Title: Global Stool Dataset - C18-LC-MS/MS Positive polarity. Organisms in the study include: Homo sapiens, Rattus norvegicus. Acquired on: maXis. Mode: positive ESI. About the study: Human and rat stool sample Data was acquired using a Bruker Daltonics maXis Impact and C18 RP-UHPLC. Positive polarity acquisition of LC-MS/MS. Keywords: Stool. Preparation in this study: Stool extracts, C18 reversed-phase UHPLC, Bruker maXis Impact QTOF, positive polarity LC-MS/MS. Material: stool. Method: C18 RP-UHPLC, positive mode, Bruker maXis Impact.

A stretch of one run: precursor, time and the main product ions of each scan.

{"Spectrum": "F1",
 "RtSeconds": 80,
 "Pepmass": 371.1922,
 "data": [[130.0498,7],[139.0337,7],[147.0733,6],[157.1337,7],[159.1139,7],[161.0915,6],[162.0901,7],[168.0673,7],[172.1488,6],[187.1089,8],[199.1783,7],[208.0952,13],[209.0702,8],[231.0600,6],[242.0858,7],[243.1341,6],[254.1139,6],[311.1715,7],[353.1815,13],[356.1612,8],[369.1474,7],[371.1917,100]]}

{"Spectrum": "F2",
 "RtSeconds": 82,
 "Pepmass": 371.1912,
 "data": [[110.0715,7],[129.1002,7],[136.0455,6],[136.0752,8],[147.0758,6],[152.0749,5],[179.0856,6],[185.1659,6],[187.1070,7],[193.1092,7],[208.0959,13],[224.0987,5],[240.1258,7],[251.1020,5],[282.1354,6],[310.1706,5],[311.1739,8],[322.1267,5],[356.1621,6],[369.1936,5],[369.2473,7],[371.1926,100]]}

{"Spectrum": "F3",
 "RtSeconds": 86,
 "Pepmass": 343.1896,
 "data": [[97.0628,27],[101.0588,24],[110.0729,24],[120.0819,23],[127.0371,22],[129.1028,32],[150.0915,27],[155.0821,30],[165.0798,26],[167.0807,27],[193.0490,30],[220.1023,31],[223.1056,49],[226.1010,39],[228.1337,35],[229.1192,22],[229.1531,36],[238.1087,30],[328.1142,23],[341.1822,53],[341.2148,24],[343.1907,100]]}

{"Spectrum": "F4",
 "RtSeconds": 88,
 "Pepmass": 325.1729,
 "data": [[73.0326,18],[102.0532,20],[120.0827,22],[125.0696,46],[136.0760,32],[149.0845,20],[151.0804,22],[156.0801,31],[163.0881,23],[164.0698,27],[177.1072,27],[184.0651,25],[207.1110,33],[210.0530,19],[210.1111,35],[222.1143,20],[225.1222,100],[230.1068,30],[232.1027,22],[281.1534,21],[306.1297,21],[325.1732,27]]}

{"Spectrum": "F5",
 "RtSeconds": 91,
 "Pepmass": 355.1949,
 "data": [[120.0812,19],[127.0615,13],[139.0795,12],[139.0955,12],[151.0885,14],[164.0136,13],[172.0722,12],[186.1022,18],[188.1003,12],[196.0980,15],[201.1150,13],[208.0652,15],[208.1098,11],[210.1138,12],[221.1340,14],[227.0484,11],[236.1240,16],[268.0158,12],[336.1417,14],[338.1165,16],[353.1761,17],[355.1973,100]]}

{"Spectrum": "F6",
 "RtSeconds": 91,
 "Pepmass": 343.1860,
 "data": [[95.0577,18],[120.0809,18],[128.1078,21],[129.1031,34],[136.0718,30],[138.0663,17],[153.0950,16],[156.0691,16],[179.1452,15],[185.0892,17],[210.0643,17],[213.0950,15],[224.0915,18],[233.0867,16],[241.1194,16],[242.1186,17],[254.1178,18],[256.0935,22],[266.1123,15],[325.1787,15],[341.1724,32],[343.1852,100]]}

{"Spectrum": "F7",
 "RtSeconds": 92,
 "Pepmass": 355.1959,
 "data": [[110.0692,32],[129.1031,30],[136.0735,55],[141.0637,23],[141.1008,23],[154.0544,25],[159.0733,28],[159.0884,24],[169.0968,23],[176.1020,25],[178.0826,24],[179.0779,26],[207.1117,26],[210.0735,29],[211.0793,27],[219.1201,22],[236.1218,44],[237.1264,25],[240.1261,35],[248.0955,23],[260.1121,23],[355.1977,100]]}

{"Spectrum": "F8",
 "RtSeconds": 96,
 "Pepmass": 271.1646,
 "data": [[110.0709,30],[136.0761,31],[137.0790,20],[145.0664,20],[146.9843,21],[150.0542,16],[152.0746,23],[154.0877,19],[155.0618,14],[157.1110,15],[164.9978,27],[171.1163,16],[173.0447,15],[174.9988,20],[213.0564,17],[225.0687,19],[227.1022,15],[227.1202,14],[228.0906,19],[230.0841,15],[269.1478,18],[271.1664,100]]}

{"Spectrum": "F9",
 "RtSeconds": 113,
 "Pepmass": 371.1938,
 "data": [[119.0361,15],[123.0507,14],[148.0607,17],[152.1436,14],[183.0698,13],[184.0422,14],[190.0850,17],[193.0945,13],[197.1642,15],[199.1804,15],[200.0938,20],[210.0750,15],[229.1561,21],[235.1188,13],[252.1221,16],[278.0901,15],[283.1481,16],[305.1084,14],[333.1161,14],[342.1602,14],[353.1813,15],[371.1937,100]]}

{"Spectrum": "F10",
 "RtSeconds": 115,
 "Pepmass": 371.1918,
 "data": [[120.0808,14],[129.1006,29],[136.0754,19],[147.1097,17],[178.0907,17],[178.1254,14],[187.0718,12],[208.0969,14],[215.1330,15],[227.1219,18],[229.1561,23],[242.1169,13],[254.0935,12],[281.1358,12],[283.1404,13],[311.1746,15],[316.1209,13],[324.1554,16],[328.1442,13],[342.1555,17],[353.1885,13],[371.1912,100]]}

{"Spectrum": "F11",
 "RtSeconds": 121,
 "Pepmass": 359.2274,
 "data": [[120.0774,17],[129.0670,30],[138.0883,16],[143.1172,16],[152.1074,100],[161.0564,17],[182.1257,27],[183.1100,25],[184.0923,16],[187.1159,24],[189.1029,17],[193.0964,16],[195.0607,17],[196.1401,26],[197.1277,55],[200.1353,33],[207.0578,19],[208.0421,16],[214.1112,17],[214.1515,38],[340.1545,17],[342.1759,16]]}

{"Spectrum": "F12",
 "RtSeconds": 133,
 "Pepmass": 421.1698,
 "data": [[95.0605,30],[129.1019,40],[141.0653,24],[155.1193,25],[158.0842,27],[159.0915,24],[166.0883,43],[184.1135,31],[187.0681,25],[189.0859,27],[203.0374,27],[207.9996,29],[210.1210,25],[211.0830,26],[217.9874,28],[219.9638,24],[235.1172,27],[270.1092,26],[316.0720,25],[404.1765,32],[419.1761,47],[421.1738,100]]}

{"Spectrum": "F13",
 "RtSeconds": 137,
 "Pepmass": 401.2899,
 "data": [[107.0512,26],[110.0731,35],[129.1008,24],[136.0735,49],[144.0883,25],[156.0766,25],[187.1083,100],[210.1262,33],[218.0817,30],[225.1752,46],[229.1566,42],[258.1457,27],[260.1458,26],[269.1318,24],[271.1759,30],[288.2051,42],[297.1343,31],[317.1445,26],[353.0876,27],[399.1423,29],[399.2130,62],[401.2867,63]]}

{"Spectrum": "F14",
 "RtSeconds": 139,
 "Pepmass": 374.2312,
 "data": [[107.0493,44],[110.0687,40],[120.0830,33],[123.0437,40],[129.0995,45],[136.0727,52],[147.1170,32],[148.0628,35],[151.0748,37],[162.0959,35],[193.0737,43],[199.1807,87],[215.1032,35],[216.1016,34],[230.1561,32],[233.1122,32],[264.0970,54],[292.1364,34],[330.1776,32],[356.1535,100],[372.1526,63],[372.1826,37]]}

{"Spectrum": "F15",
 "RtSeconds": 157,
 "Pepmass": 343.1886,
 "data": [[107.0896,19],[110.0715,19],[111.0554,20],[123.0446,20],[127.0849,22],[129.1013,33],[136.0771,22],[137.0245,22],[141.1028,19],[155.0841,22],[166.0868,27],[187.1066,47],[196.1478,17],[200.1401,24],[224.0941,29],[242.1308,16],[256.0717,19],[272.1814,18],[277.1510,17],[297.1833,24],[341.1719,28],[343.1897,100]]}

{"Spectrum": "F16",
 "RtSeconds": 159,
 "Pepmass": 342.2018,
 "data": [[110.0726,91],[120.0843,52],[129.1003,51],[132.0770,58],[136.0779,51],[137.0275,61],[138.0918,61],[148.0757,52],[187.0855,52],[196.0940,51],[197.1278,60],[205.0957,66],[208.1000,64],[223.1075,60],[226.1179,52],[237.0535,70],[237.1072,54],[255.0642,100],[256.0683,55],[283.0595,87],[295.1643,96],[323.1595,90]]}

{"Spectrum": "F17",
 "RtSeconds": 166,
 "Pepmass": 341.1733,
 "data": [[110.0711,19],[120.0819,20],[125.0232,19],[136.0763,21],[137.0250,19],[137.0774,18],[138.0930,18],[177.1011,19],[201.1234,17],[205.0983,43],[206.1029,16],[212.1107,18],[239.1414,17],[241.1200,22],[255.0683,20],[279.1100,18],[283.0655,21],[295.1607,23],[297.1804,17],[323.1615,38],[339.1920,29],[341.1750,100]]}

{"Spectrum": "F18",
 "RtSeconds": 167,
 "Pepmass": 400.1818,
 "data": [[110.0731,22],[120.0830,33],[129.0683,22],[129.1036,28],[130.0892,21],[135.0963,17],[136.0773,42],[210.1155,18],[215.1393,32],[218.1216,17],[229.1565,28],[231.1138,19],[263.0939,18],[264.1125,19],[364.1606,32],[365.1616,28],[382.1711,42],[383.1679,25],[384.1536,18],[398.1406,19],[398.2332,23],[400.1789,100]]}

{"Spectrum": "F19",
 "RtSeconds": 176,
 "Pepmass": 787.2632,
 "data": [[116.0717,15],[271.1264,13],[272.1256,10],[274.0999,8],[278.1110,8],[289.1416,21],[300.1589,8],[345.1389,8],[414.1584,12],[427.1632,8],[445.2337,10],[479.2187,9],[577.2717,28],[639.2167,13],[657.2345,100],[658.2396,15],[658.3413,8],[687.2439,8],[768.2856,8],[785.4034,8],[785.4387,8],[787.2549,30]]}

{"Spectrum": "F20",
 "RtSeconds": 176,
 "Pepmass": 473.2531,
 "data": [[102.0570,46],[116.0718,51],[120.0813,65],[129.1035,87],[136.0777,53],[147.0796,45],[155.0808,54],[173.0961,67],[181.0636,41],[183.0801,40],[187.1470,49],[200.1417,49],[201.1236,54],[211.1048,44],[215.1398,44],[217.0822,48],[228.1393,51],[229.1192,41],[244.0972,48],[245.0856,52],[245.1162,100],[471.1494,54]]}

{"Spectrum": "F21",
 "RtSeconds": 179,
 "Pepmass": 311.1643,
 "data": [[101.0619,4],[111.0572,7],[112.0407,12],[120.0826,2],[147.0896,4],[149.0714,6],[164.1044,2],[165.1028,2],[167.0836,2],[175.0890,6],[191.1203,2],[193.0996,39],[194.1030,6],[208.1028,2],[209.1294,12],[210.1311,3],[211.1103,40],[212.1111,6],[293.1537,18],[294.1565,3],[309.1843,18],[311.1638,100]]}

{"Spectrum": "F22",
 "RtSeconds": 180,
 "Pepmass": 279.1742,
 "data": [[103.0555,23],[104.0604,4],[120.0826,100],[121.0853,11],[122.0636,2],[134.0617,3],[136.0801,3],[145.0782,3],[146.0589,2],[149.0264,3],[149.0808,2],[152.0741,3],[162.0760,2],[164.0734,2],[166.0894,2],[172.0786,3],[177.0567,2],[188.0694,3],[192.1171,2],[213.0789,3],[233.0823,3],[262.1226,2]]}

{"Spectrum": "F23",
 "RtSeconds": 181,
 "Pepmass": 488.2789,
 "data": [[102.0575,19],[129.1028,39],[132.1052,30],[136.0780,22],[143.1193,100],[155.0819,25],[159.0782,19],[171.1146,71],[173.0935,26],[187.0770,29],[189.1244,66],[201.0902,26],[201.1267,27],[215.1418,36],[225.1263,23],[231.1012,19],[241.0888,20],[243.1405,18],[258.1142,22],[282.1519,19],[300.1594,19],[486.1875,24]]}

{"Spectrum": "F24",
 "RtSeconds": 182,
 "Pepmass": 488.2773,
 "data": [[102.0564,47],[127.0397,31],[129.1044,57],[132.1044,43],[136.0803,36],[143.1193,90],[157.0992,31],[171.1150,57],[173.0926,40],[187.0725,50],[189.1248,39],[195.0750,34],[209.0966,31],[215.1407,55],[216.1460,31],[231.1007,100],[231.1730,31],[243.1349,40],[247.1239,33],[254.1470,36],[258.1103,33],[259.0950,54]]}

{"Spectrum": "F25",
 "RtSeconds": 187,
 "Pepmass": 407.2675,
 "data": [[110.0711,31],[120.0825,92],[129.1032,100],[136.0778,98],[147.1125,29],[151.0448,33],[164.1103,31],[173.1268,38],[180.1058,29],[200.0835,31],[201.1262,33],[223.1147,33],[226.1175,31],[232.1019,32],[233.0872,28],[235.1102,34],[251.1066,29],[278.1440,33],[305.1146,29],[342.1407,29],[405.1744,54],[405.2032,54]]}

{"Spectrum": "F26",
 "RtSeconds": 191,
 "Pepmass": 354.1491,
 "data": [[110.0719,51],[120.0820,45],[126.0924,28],[129.1020,31],[130.0664,72],[134.0603,50],[136.0775,76],[138.0549,28],[150.0568,100],[152.0719,99],[159.0934,36],[159.1132,37],[163.0882,73],[207.0758,22],[225.0887,24],[249.1035,28],[263.1179,28],[267.1103,32],[275.1179,29],[279.1157,32],[281.1288,33],[293.1324,38]]}

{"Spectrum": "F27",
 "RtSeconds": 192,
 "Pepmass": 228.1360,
 "data": [[117.0585,2],[126.0550,2],[127.0558,5],[130.0681,3],[134.0601,2],[141.0602,1],[143.0725,2],[145.0681,2],[152.1195,1],[153.0570,4],[154.0661,43],[155.0672,9],[158.0986,4],[168.0788,3],[179.0631,3],[180.0679,5],[181.0773,100],[182.0808,19],[183.0837,3],[199.0883,62],[200.0908,11],[209.0712,5]]}

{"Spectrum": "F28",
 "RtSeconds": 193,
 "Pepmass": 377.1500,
 "data": [[120.0814,4],[129.1037,3],[134.0591,3],[136.0765,4],[172.0889,23],[173.0937,4],[198.0666,11],[200.0833,4],[214.0971,3],[216.0778,12],[226.0655,3],[233.1653,3],[243.0897,100],[244.0916,14],[263.1076,3],[279.1342,3],[285.0998,3],[359.1364,7],[360.1552,3],[361.1387,3],[375.1739,3],[377.1501,34]]}

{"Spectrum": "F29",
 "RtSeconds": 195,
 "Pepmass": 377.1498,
 "data": [[110.0715,2],[120.0800,2],[129.1037,2],[163.0408,1],[172.0878,15],[173.0920,2],[178.0936,2],[190.0961,2],[197.0983,2],[198.0671,8],[200.0828,7],[214.0960,1],[216.0778,9],[217.0827,3],[243.0894,100],[244.0938,14],[245.0905,2],[261.1267,1],[279.1393,2],[334.1386,2],[359.1367,7],[377.1495,28]]}

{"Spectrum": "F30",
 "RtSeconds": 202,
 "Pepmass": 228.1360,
 "data": [[103.0548,1],[117.0596,3],[127.0545,2],[128.0517,2],[130.0676,2],[145.0672,2],[146.0602,2],[153.0559,3],[154.0666,57],[155.0671,12],[158.0985,2],[179.0621,4],[180.0698,7],[181.0780,100],[182.0811,19],[183.0881,2],[199.0886,57],[200.0923,8],[201.0956,1],[209.0723,3]]}

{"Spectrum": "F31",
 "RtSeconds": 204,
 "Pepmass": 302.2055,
 "data": [[98.0626,4],[100.0780,5],[101.0619,4],[112.0773,10],[120.0823,4],[130.0674,4],[140.0698,7],[143.1189,100],[144.1214,7],[145.0852,4],[149.1011,4],[150.0910,4],[166.1215,7],[171.1136,4],[184.1341,8],[195.0769,4],[213.1066,4],[230.0871,4],[238.1827,4],[266.1786,10],[284.1878,4],[286.0669,4]]}

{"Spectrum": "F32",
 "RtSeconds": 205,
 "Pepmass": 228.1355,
 "data": [[112.0373,1],[122.0600,1],[126.0555,2],[127.0542,3],[128.0518,2],[130.0680,4],[138.1227,1],[141.0586,2],[145.0663,2],[153.0578,5],[154.0661,50],[155.0671,15],[179.0618,4],[180.0686,4],[181.0776,100],[182.0805,20],[182.1172,2],[183.0844,3],[199.0883,53],[200.0919,10],[201.0938,3],[209.0721,5]]}

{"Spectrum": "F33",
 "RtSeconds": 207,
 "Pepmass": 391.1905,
 "data": [[110.0717,4],[119.0516,2],[120.0822,5],[136.0784,4],[159.0918,4],[173.0712,7],[180.0983,2],[182.0871,2],[187.1022,2],[188.0712,4],[210.0769,3],[217.1475,2],[227.1212,3],[245.1319,7],[246.1302,2],[255.1153,3],[273.1255,55],[274.1285,8],[291.1360,14],[292.1413,4],[389.1928,4],[391.1902,100]]}

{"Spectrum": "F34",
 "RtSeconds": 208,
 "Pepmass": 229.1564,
 "data": [[105.0700,2],[127.0587,4],[130.0664,8],[138.0947,2],[141.0564,2],[149.0996,3],[152.1089,2],[153.0578,8],[154.0664,50],[155.0666,12],[169.0457,2],[179.0619,5],[180.0705,5],[181.0773,100],[182.0800,31],[183.0871,3],[194.0791,2],[199.0886,48],[200.0911,18],[201.0952,3],[209.0693,5],[210.0815,2]]}

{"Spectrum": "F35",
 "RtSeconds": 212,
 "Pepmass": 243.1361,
 "data": [[91.0519,16],[107.0894,20],[115.0556,17],[117.0709,18],[119.0871,18],[121.1037,100],[123.0876,14],[125.0590,15],[131.0889,44],[133.1056,15],[135.1195,38],[145.1044,38],[149.0950,23],[157.1098,18],[163.1119,47],[164.1147,16],[169.0949,14],[171.0703,15],[171.1119,14],[174.9791,15],[197.0740,25],[199.0861,17]]}

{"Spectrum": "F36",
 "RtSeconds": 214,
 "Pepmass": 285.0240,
 "data": [[92.0499,22],[93.0547,3],[108.0459,100],[109.0495,7],[115.0542,2],[120.0825,2],[129.1060,3],[130.0181,15],[130.0624,2],[131.0179,2],[132.0157,4],[156.0129,78],[157.0181,11],[158.0092,3],[160.0744,4],[161.0666,2],[167.0818,2],[184.0747,2],[219.0456,2],[225.0669,2],[273.1034,2],[285.0280,5]]}

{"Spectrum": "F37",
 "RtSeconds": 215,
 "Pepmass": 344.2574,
 "data": [[110.0707,12],[120.0814,20],[130.0677,10],[132.1037,9],[137.0666,10],[146.0590,16],[180.0991,10],[185.1662,100],[187.1460,28],[213.1035,9],[213.1617,20],[215.1401,13],[229.1555,17],[233.0582,10],[233.1508,15],[234.1575,9],[239.0747,9],[245.1881,24],[265.0894,20],[266.0915,10],[267.0837,12],[297.1156,18]]}

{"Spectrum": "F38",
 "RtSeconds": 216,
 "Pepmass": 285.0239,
 "data": [[92.0508,18],[93.0532,1],[108.0461,100],[109.0481,5],[130.0173,14],[130.0710,1],[132.0160,5],[136.0751,1],[147.0877,1],[156.0133,80],[156.0779,1],[157.0153,6],[158.0079,3],[160.0773,1],[183.0937,1],[184.0752,2],[191.9646,2],[219.0459,1],[239.1760,3],[285.0231,2]]}

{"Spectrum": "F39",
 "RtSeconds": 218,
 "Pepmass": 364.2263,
 "data": [[110.0717,20],[119.0494,24],[120.0827,61],[129.1038,21],[138.0620,18],[139.0376,17],[158.1011,42],[161.0610,100],[162.0667,22],[162.0968,17],[163.0416,20],[166.0857,24],[171.1495,49],[180.1031,16],[183.0888,21],[192.1020,17],[198.0870,21],[203.1223,37],[205.0861,17],[245.1210,16],[277.1643,16],[362.2061,20]]}

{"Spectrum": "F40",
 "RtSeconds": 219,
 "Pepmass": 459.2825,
 "data": [[124.1158,27],[129.1038,31],[132.1026,24],[136.0776,57],[155.0885,26],[164.1153,25],[169.1375,29],[181.0491,23],[183.1156,28],[201.1255,38],[202.1268,24],[206.0946,24],[215.1419,100],[216.1369,23],[229.1234,30],[229.1559,30],[232.1206,33],[261.1291,24],[284.1595,30],[297.1179,25],[325.1181,27],[457.2013,28]]}

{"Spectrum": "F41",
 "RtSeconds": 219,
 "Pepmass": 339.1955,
 "data": [[108.0822,4],[121.0851,3],[122.0603,3],[126.0931,10],[136.0778,19],[137.0617,6],[137.0842,6],[151.0766,10],[152.0751,3],[163.0889,21],[164.0729,12],[165.0571,3],[180.1034,3],[181.0996,26],[182.0834,6],[194.1218,5],[196.0988,100],[197.0840,38],[198.0858,6],[229.1557,3],[244.1395,3],[339.1958,3]]}

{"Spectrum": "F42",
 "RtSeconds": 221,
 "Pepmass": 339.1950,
 "data": [[108.0823,3],[120.0826,4],[121.0790,2],[126.0930,8],[135.0923,2],[136.0769,18],[137.0613,4],[137.0839,4],[151.0772,10],[152.0775,2],[154.0838,2],[163.0869,12],[164.0727,9],[165.0547,3],[180.1037,2],[181.0982,18],[182.0851,5],[194.1178,5],[196.0985,100],[197.0838,30],[198.0885,2],[220.1291,2]]}

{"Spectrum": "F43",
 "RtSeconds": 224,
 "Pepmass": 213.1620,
 "data": [[95.0491,4],[103.0547,3],[105.0722,3],[107.0516,3],[111.0457,3],[112.0766,3],[121.0661,15],[123.0457,100],[124.0483,15],[128.0653,4],[131.0514,3],[137.0607,6],[145.0645,3],[147.0800,7],[149.0605,72],[150.0653,13],[151.0788,5],[152.1051,4],[165.0928,14],[166.0934,6],[175.0750,3],[193.0861,8]]}

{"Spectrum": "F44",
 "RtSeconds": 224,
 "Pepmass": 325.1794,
 "data": [[108.0846,1],[120.0810,2],[122.0615,2],[124.0773,1],[126.0918,6],[136.0770,55],[137.0260,1],[137.0784,5],[159.0943,1],[164.0721,100],[165.0757,12],[166.0753,2],[172.0800,1],[182.0827,12],[183.0894,1],[194.0807,1],[208.1023,2],[222.1208,1],[235.0931,1],[239.0663,1],[250.1138,1],[323.1949,1]]}

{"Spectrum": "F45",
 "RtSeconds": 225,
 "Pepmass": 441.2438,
 "data": [[120.0824,17],[129.1053,8],[169.0575,8],[180.1032,14],[187.0794,9],[197.1256,8],[200.1459,9],[201.1303,8],[213.0662,14],[215.1385,9],[243.1289,25],[244.1296,8],[270.0901,8],[283.1787,8],[298.1461,8],[299.1468,8],[301.1262,8],[316.1569,100],[317.1609,30],[331.0822,8],[396.1786,9],[439.1914,8]]}

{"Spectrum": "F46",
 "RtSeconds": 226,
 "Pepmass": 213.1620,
 "data": [[95.0523,9],[103.0563,19],[105.0741,9],[121.0689,8],[122.0706,7],[123.0449,100],[124.0475,9],[131.0525,6],[132.0564,5],[147.0805,13],[149.0606,76],[150.0652,8],[151.0798,5],[161.0595,8],[162.0036,5],[165.0925,19],[177.1448,5],[192.0358,8],[193.0887,10],[194.1182,6],[196.0590,8],[201.9475,6]]}

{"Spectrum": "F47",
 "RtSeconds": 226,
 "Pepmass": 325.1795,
 "data": [[103.0547,2],[120.0808,2],[122.0630,3],[123.0477,2],[124.0771,2],[126.0931,3],[136.0776,58],[137.0261,2],[137.0806,6],[148.0764,2],[164.0725,100],[165.0751,13],[166.0760,2],[181.0993,3],[182.0821,13],[188.0684,2],[229.1009,2],[239.0699,2],[240.0761,2],[243.1175,2],[267.0709,4],[307.1305,3]]}

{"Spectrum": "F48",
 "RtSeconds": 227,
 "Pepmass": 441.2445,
 "data": [[120.0822,4],[126.0918,2],[129.1042,2],[136.0771,2],[159.0768,2],[183.1527,2],[185.1661,3],[187.1467,4],[215.1448,2],[229.1570,14],[230.1569,2],[235.1113,3],[242.1204,4],[243.1282,26],[244.1322,7],[245.1380,3],[298.1456,5],[299.1450,2],[316.1592,100],[317.1612,22],[318.1634,4],[441.2396,5]]}

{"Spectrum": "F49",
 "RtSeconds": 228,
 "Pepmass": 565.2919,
 "data": [[120.0829,16],[129.1037,28],[136.0797,21],[156.0783,18],[157.1363,14],[170.0642,13],[180.1035,23],[182.0804,17],[183.0770,15],[185.1273,13],[203.1066,17],[215.1408,26],[219.1473,14],[221.1323,16],[244.0690,15],[276.1246,15],[280.1223,17],[294.1558,14],[304.1118,13],[347.1574,14],[563.2405,13],[565.2910,100]]}

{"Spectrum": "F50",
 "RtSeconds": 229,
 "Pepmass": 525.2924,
 "data": [[110.0742,6],[120.0818,5],[129.1026,11],[136.0781,14],[185.1687,5],[187.1059,7],[200.1382,5],[201.1244,9],[203.0758,5],[215.1411,8],[228.1338,6],[231.1741,7],[265.1207,7],[279.1381,15],[283.1366,7],[293.1149,6],[306.1447,5],[312.1966,8],[349.1524,10],[412.1903,5],[523.2549,5],[525.2936,100]]}

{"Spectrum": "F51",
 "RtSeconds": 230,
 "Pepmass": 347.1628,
 "data": [[110.0722,37],[120.0832,74],[139.0415,41],[147.0472,45],[147.0851,36],[157.1360,100],[161.0647,33],[166.0823,52],[166.1261,44],[180.1083,32],[187.1016,49],[202.1464,32],[203.0858,32],[204.0629,45],[206.1241,32],[221.0562,35],[247.1489,55],[285.0751,60],[287.1473,53],[327.1095,43],[345.1851,36],[347.1673,56]]}

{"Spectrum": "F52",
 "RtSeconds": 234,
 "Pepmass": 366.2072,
 "data": [[110.0722,17],[120.0829,100],[126.0949,8],[144.0815,20],[145.0851,9],[152.0726,16],[162.0939,33],[165.0526,8],[170.0558,11],[173.1349,9],[175.0403,35],[175.0754,8],[176.0719,35],[177.0758,8],[180.1033,9],[195.0867,8],[207.1155,88],[208.1157,11],[237.1362,7],[305.1091,8],[347.1666,8],[364.1935,9]]}

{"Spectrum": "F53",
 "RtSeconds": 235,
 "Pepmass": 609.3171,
 "data": [[120.0824,4],[129.1023,2],[136.0759,3],[139.0394,1],[180.1036,2],[182.0800,2],[187.1088,2],[188.1335,1],[201.1278,2],[217.1353,2],[223.1098,2],[229.1244,2],[244.1302,2],[263.1070,4],[292.1013,3],[336.1286,2],[344.1657,1],[353.1458,2],[362.1790,2],[369.2050,1],[607.2672,2],[609.3180,100]]}

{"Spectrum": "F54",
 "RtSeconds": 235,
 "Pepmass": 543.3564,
 "data": [[120.0819,60],[143.1173,43],[157.1357,99],[166.0873,33],[171.1146,33],[180.1059,43],[185.1294,97],[185.1664,41],[203.1398,34],[215.1413,99],[217.1187,27],[227.1760,27],[229.1572,100],[230.1533,29],[249.1247,49],[267.1382,39],[270.1845,44],[277.1208,30],[284.2014,40],[313.2199,31],[341.2187,27],[343.1313,25]]}

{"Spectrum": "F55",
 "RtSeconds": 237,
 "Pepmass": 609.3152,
 "data": [[104.0542,9],[120.0835,21],[159.0955,11],[173.1312,11],[186.0895,14],[201.0902,10],[215.1411,19],[217.1373,15],[229.1210,11],[245.1173,19],[246.1205,10],[247.1162,11],[249.1261,12],[263.0992,10],[269.1339,9],[281.1948,10],[292.1008,25],[331.1270,10],[334.1395,12],[341.1302,10],[607.2602,11],[609.3182,100]]}

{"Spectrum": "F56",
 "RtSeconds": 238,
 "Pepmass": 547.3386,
 "data": [[120.0819,53],[133.0876,66],[136.0769,100],[150.0563,44],[151.0448,42],[156.0779,42],[157.1335,36],[159.0962,50],[173.1306,42],[180.1018,99],[185.1299,34],[187.1104,79],[199.1837,38],[201.1272,40],[213.1624,34],[215.1408,36],[223.1095,43],[272.1296,40],[283.1526,35],[284.1240,39],[291.1259,36],[361.1571,36]]}

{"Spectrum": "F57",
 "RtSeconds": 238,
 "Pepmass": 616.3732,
 "data": [[129.1033,11],[132.1012,12],[159.0792,17],[169.0972,26],[180.1052,16],[182.0806,11],[185.1685,11],[186.1254,22],[197.0929,18],[199.1753,11],[200.1398,22],[214.1216,100],[215.1397,27],[228.1363,20],[233.1522,24],[254.1521,13],[271.1424,15],[272.1642,38],[327.2094,24],[385.2498,26],[403.2658,14],[616.3690,18]]}

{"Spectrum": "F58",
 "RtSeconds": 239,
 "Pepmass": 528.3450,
 "data": [[120.0828,22],[121.0695,11],[129.1035,27],[136.0782,16],[143.1176,17],[147.0755,13],[156.0775,12],[159.0912,12],[166.0875,11],[173.1295,23],[180.1044,18],[187.1446,18],[194.0873,11],[197.1283,25],[199.1776,12],[201.1286,18],[215.1405,100],[223.1548,16],[227.1040,15],[229.1564,29],[251.1546,11],[526.2511,14]]}

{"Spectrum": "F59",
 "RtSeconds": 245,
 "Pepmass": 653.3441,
 "data": [[120.0867,5],[127.0391,5],[129.0982,5],[136.0781,9],[180.1058,7],[186.0903,6],[215.1154,5],[219.1308,6],[226.1178,5],[233.1631,5],[240.1041,5],[245.1308,5],[272.1046,6],[285.1713,5],[312.1461,6],[333.1092,7],[360.1559,6],[439.2152,6],[492.2349,5],[651.2119,7],[651.3444,6],[653.3442,100]]}

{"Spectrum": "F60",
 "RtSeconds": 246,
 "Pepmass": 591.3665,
 "data": [[120.0822,65],[129.1041,35],[131.0712,30],[133.0881,100],[136.0781,62],[153.1124,30],[163.0441,31],[168.1015,32],[177.1108,63],[180.1021,80],[181.0523,32],[197.1313,35],[201.1272,31],[215.1410,37],[217.1402,43],[227.1148,37],[229.1615,31],[263.1079,43],[272.1604,34],[287.1411,47],[300.1373,36],[315.0568,32]]}
